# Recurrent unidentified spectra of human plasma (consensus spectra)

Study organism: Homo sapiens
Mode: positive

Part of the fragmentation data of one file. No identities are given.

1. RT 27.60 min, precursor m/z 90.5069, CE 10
high (over 30%): 72.0808; 88.0043
low (up to 10%): 78.9989; 87.0040

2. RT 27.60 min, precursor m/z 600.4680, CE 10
high (over 30%): 600.4599
mid (10 to 30%): 415.2527
low (up to 10%): 87.0417; 131.0681; 133.0837; 175.0946; 177.1098; 219.1209; 313.2726; 314.2761; 583.4418

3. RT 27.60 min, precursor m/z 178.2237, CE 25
high (over 30%): 109.9716; 112.9692; 114.9506; 114.9740; 119.0881; 127.9766; 132.9619; 137.9262; 137.9674; 155.9374; 155.9787
mid (10 to 30%): 55.9352; 55.9462; 56.9657; 81.0714; 95.0873; 96.8982; 96.9395; 96.9628; 113.9662; 145.9939; 150.9996

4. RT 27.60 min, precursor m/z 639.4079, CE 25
high (over 30%): 639.4424
low (up to 10%): 639.4903

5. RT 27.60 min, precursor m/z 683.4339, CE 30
high (over 30%): 683.4336
low (up to 10%): 184.0725; 264.2679; 359.0277

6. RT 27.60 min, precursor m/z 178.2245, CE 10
high (over 30%): 137.0821; 155.9746
mid (10 to 30%): 137.9874
low (up to 10%): 89.0594; 95.9638; 96.9716; 112.9666; 114.9713; 119.0853; 127.9795; 130.9770; 136.0745; 137.9641; 138.0661; 153.9932; 161.1323; 172.9522

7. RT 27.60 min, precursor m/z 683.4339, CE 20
high (over 30%): 683.4337
low (up to 10%): 184.0726; 264.2680; 355.0694; 429.0883

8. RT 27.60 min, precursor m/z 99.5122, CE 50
high (over 30%): 57.9348
low (up to 10%): 55.0541; 56.0494; 58.0287; 58.9325; 75.9453

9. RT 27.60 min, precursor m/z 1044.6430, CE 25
high (over 30%): 1044.6438
mid (10 to 30%): 882.5904
low (up to 10%): 71.0854; 73.0646; 85.1012; 86.0966; 87.0442; 89.0599; 104.1071; 131.0703; 133.0860; 146.9816; 177.1118; 178.2304; 184.0736; 526.3221; 527.1592; 539.5206; 651.5342; 673.5177; 867.3410; 883.5959

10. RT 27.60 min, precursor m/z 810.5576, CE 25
high (over 30%): 85.1026; 87.0421; 89.0576; 131.0731; 177.1168; 247.1972; 291.2211; 291.2424
mid (10 to 30%): 57.0706; 121.0673; 147.0838; 149.0997; 165.0953; 175.1012; 191.1009; 191.1121; 209.1232; 273.2118; 273.2309; 292.2244; 292.2458
low (up to 10%): 193.1277

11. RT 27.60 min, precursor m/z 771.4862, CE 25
high (over 30%): 184.0729; 771.4863
mid (10 to 30%): 146.9814
low (up to 10%): 81.0696; 86.0960; 95.0849; 104.1065; 120.9655; 164.0078; 185.0763; 196.0729; 198.0885; 342.3080; 343.3100; 367.1943; 478.3289; 479.3328; 502.3284; 503.3307; 504.3367; 629.5423; 647.5003

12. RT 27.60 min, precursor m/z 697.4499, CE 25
high (over 30%): 59.0499; 69.0457; 80.9491; 89.0612; 133.0888; 184.0781; 283.2534; 283.2728; 311.2826; 311.3062
mid (10 to 30%): 86.0980; 184.0679; 288.9135; 312.2871; 513.4224; 513.4712
low (up to 10%): 146.9852; 173.1584; 529.3422; 637.4056; 637.4763; 639.3762

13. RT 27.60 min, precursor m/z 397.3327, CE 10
high (over 30%): 184.0733; 397.3324
mid (10 to 30%): 262.2529
low (up to 10%): 57.0699; 69.0699; 71.0856; 83.0856; 85.1012; 97.1012; 111.1168; 185.0768; 263.2564; 264.2687; 271.1540; 341.2698; 348.2781; 355.2859; 362.2935; 369.3013

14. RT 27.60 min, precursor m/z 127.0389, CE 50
high (over 30%): 56.9649; 57.9349
mid (10 to 30%): 53.0387; 55.0179; 56.0495; 59.9303; 70.0652; 84.9597
low (up to 10%): 54.0339; 55.0417; 55.0543; 68.0495; 69.0447; 80.0495; 81.0335; 81.0447; 82.0651; 83.0729; 98.9839; 102.9562; 102.9703; 127.0388

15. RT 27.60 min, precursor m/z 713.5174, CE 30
high (over 30%): 184.0731; 713.5162
low (up to 10%): 86.0960; 89.0592; 121.0642; 133.0856; 227.2000; 283.2634

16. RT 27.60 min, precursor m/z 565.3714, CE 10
high (over 30%): 565.3715
low (up to 10%): 564.4331; 565.3330

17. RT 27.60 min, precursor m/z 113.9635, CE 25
high (over 30%): 68.0495; 70.0652; 71.0292; 72.0808; 72.9372; 83.0604; 90.0008; 90.9477; 96.0808
mid (10 to 30%): 54.0339; 55.0543; 56.0495; 58.0652; 71.0605; 72.0443; 79.0542; 86.0600; 86.0712; 91.0007; 97.0760; 99.0061; 113.9637

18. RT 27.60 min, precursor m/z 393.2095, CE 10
high (over 30%): 393.2093
low (up to 10%): 149.0229; 155.0100; 178.2285; 184.0730; 351.9783; 352.1936; 353.1990; 369.9886

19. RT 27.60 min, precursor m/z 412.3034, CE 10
high (over 30%): 391.7803; 412.3034
mid (10 to 30%): 392.2822; 392.7827
low (up to 10%): 184.0730; 317.1793; 319.1943; 321.2097; 323.2431; 337.2050; 339.2206; 344.1978; 345.2093; 362.2374; 371.2260; 391.7533; 392.2558; 392.7568; 400.7857; 401.2877; 401.7889

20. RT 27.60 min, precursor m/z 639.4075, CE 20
high (over 30%): 639.4073

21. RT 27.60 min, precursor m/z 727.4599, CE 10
high (over 30%): 727.4597
low (up to 10%): 184.0722; 337.2727; 390.2761; 585.5230

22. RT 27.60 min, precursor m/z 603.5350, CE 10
high (over 30%): 603.5347
low (up to 10%): 602.5214; 602.5869

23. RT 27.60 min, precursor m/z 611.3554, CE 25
high (over 30%): 611.3553
low (up to 10%): 57.0689; 71.0847; 85.1002; 86.0957; 89.0588; 91.0564; 95.0842; 97.1000; 133.0851; 165.0900; 167.0546; 184.0724; 239.0943; 240.0947; 285.0091; 299.0614; 300.0616; 311.2938; 355.0694; 356.0700; 357.0676

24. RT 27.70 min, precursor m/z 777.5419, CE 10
high (over 30%): 777.5395
low (up to 10%): 184.0719; 478.3279; 502.3276; 649.4218; 649.9225

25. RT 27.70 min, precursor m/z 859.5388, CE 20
high (over 30%): 859.5378
mid (10 to 30%): 184.0705
low (up to 10%): 86.0933; 104.1038; 146.9787; 185.0740; 283.9956; 285.9958; 478.3274; 502.3271; 503.3306; 558.2470; 675.5252; 799.5169

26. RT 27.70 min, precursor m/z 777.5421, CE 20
high (over 30%): 184.0732; 478.3288; 502.3288
mid (10 to 30%): 86.0964; 185.0767; 479.3320; 503.3322; 575.5030; 649.4223; 649.9240; 719.4615; 777.5368
low (up to 10%): 133.0858; 186.0775; 387.2891; 490.2943; 490.7958; 576.5060; 595.4689; 637.4229; 637.9236; 650.4263

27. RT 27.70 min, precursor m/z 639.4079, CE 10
high (over 30%): 639.4085; 639.4960
low (up to 10%): 638.4844

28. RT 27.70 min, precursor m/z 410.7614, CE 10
high (over 30%): 410.7615
mid (10 to 30%): 319.1939; 337.2046
low (up to 10%): 303.2163; 320.1973; 321.2270; 322.2295; 338.2079; 343.1936; 344.2435; 345.2095; 360.2206; 361.2246; 390.7728; 391.2743; 399.7780

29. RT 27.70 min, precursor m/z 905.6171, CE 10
high (over 30%): 905.6175
low (up to 10%): 184.0734

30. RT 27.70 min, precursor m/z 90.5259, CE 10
high (over 30%): 72.0808
low (up to 10%): 73.0841; 88.0043; 88.0232
